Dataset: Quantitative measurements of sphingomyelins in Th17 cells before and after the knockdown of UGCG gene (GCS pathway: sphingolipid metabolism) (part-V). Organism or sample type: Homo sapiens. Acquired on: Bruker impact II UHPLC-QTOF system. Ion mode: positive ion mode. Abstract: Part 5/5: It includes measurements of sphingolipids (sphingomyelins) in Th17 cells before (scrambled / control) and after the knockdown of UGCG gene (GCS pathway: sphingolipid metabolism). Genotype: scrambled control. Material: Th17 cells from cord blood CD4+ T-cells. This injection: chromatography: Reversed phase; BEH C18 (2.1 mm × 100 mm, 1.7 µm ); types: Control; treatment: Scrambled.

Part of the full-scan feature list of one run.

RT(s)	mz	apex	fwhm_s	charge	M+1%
539	424.210	1.1e3	82	-	-
539	284.328	8.6e2	28	-	-
539	859.709	5.7e3	8	1	64
539	537.520	4.3e3	5	1	42
539	439.378	8.7e2	49	-	-
540	838.780	5.7e3	9	1	60
540	803.684	5.1e3	4	1	51
540	509.489	3.0e3	4	1	47
540	787.710	2.9e3	4	1	57
540	557.442	8.8e2	73	-	-
540	579.603	8.1e2	8	-	-
540	843.735	1.8e3	8	1	65
540	275.255	8.7e2	41	-	-
541	949.719	4.5e3	5	1	71
541	603.531	1.0e3	13	-	-
541	736.571	8.7e2	13	-	-
541	647.569	6.1e3	4	1	48
542	357.297	7.6e2	125	-	-
542	245.901	7.5e2	43	-	-
544	924.710	1.4e3	5	-	-
544	764.780	9.2e2	6	-	-
545	396.824	7.5e2	23	-	-
545	923.705	1.9e3	6	-	-
546	577.515	7.5e2	13	-	-
547	563.439	7.8e2	26	-	-
548	579.530	1.0e3	40	-	-
548	333.279	9.1e2	106	-	-
548	491.306	9.0e2	9	-	-
549	453.243	3.4e3	126	-	-
550	283.173	1.1e3	262	-	-
550	761.583	8.2e2	17	-	-
550	357.345	7.9e2	6	-	-
550	419.312	7.7e2	74	-	-
551	387.231	9.0e2	29	-	-
551	593.619	1.2e3	7	1	48
552	371.098	1.1e3	28	-	-
552	610.646	1.0e3	3	-	-
552	397.308	7.7e2	10	-	-
553	736.570	9.9e2	28	-	-
553	892.826	9.9e2	10	-	-
553	854.578	9.0e2	479	-	-
553	681.490	7.7e2	15	-	-
554	913.756	1.0e3	9	1	86
554	259.912	7.7e2	24	-	-
554	857.732	4.8e3	5	1	71
554	563.536	2.0e3	6	-	-
554	836.801	1.1e3	5	1	49
554	867.815	1.1e3	10	-	-
554	289.037	9.1e2	7	-	-
554	923.738	7.7e2	29	-	-
555	841.756	1.9e3	5	1	68
555	345.835	1.2e3	40	-	-
555	371.236	8.6e2	30	-	-
555	893.827	7.8e2	11	-	-
556	564.539	1.2e3	5	-	-
556	432.277	1.2e3	52	-	-
556	470.417	9.3e2	94	-	-
556	371.256	8.3e2	25	-	-
557	979.799	7.9e2	6	-	-
557	790.584	8.6e2	175	-	-
558	352.243	8.2e2	138	-	-
558	888.744	1.2e3	10	-	-
559	565.553	1.0e3	9	-	-
559	398.822	8.1e2	32	-	-
559	866.811	1.5e3	11	-	-
559	937.812	1.2e3	7	-	-
560	932.856	3.5e3	7	1	68
560	887.740	2.0e3	10	-	-
560	953.785	3.7e3	7	1	72
560	815.740	3.5e3	5	1	59
562	245.900	7.9e2	14	-	-
563	380.334	1.2e3	463	-	-
564	284.328	9.2e2	80	-	-
564	275.255	7.6e2	37	-	-
565	911.796	4.5e3	4	1	55
565	951.735	9.4e2	4	-	-
565	521.326	8.9e2	95	-	-
565	691.574	1.3e3	6	1	55
566	325.318	8.0e2	121	-	-
567	447.394	1.1e3	118	-	-
567	498.898	7.7e2	25	-	-
569	214.250	9.6e2	204	-	-
569	571.426	8.0e2	25	-	-
569	308.049	8.6e2	22	-	-
569	454.245	8.6e2	7	-	-
569	256.938	7.7e2	5	-	-
569	601.467	7.7e2	47	-	-
569	347.312	7.6e2	31	-	-
570	433.379	2.1e3	125	1	31
570	576.406	1.1e3	298	-	-
570	447.343	7.9e2	31	-	-
571	885.781	3.5e3	5	1	63
571	453.394	8.0e2	10	-	-
573	289.020	1.5e3	244	-	-
573	444.329	9.9e2	31	-	-
575	387.231	8.7e2	38	-	-
575	717.585	7.6e2	10	-	-
576	289.036	8.2e2	4	-	-
576	398.245	1.7e3	119	-	-
576	915.770	1.2e3	10	1	66
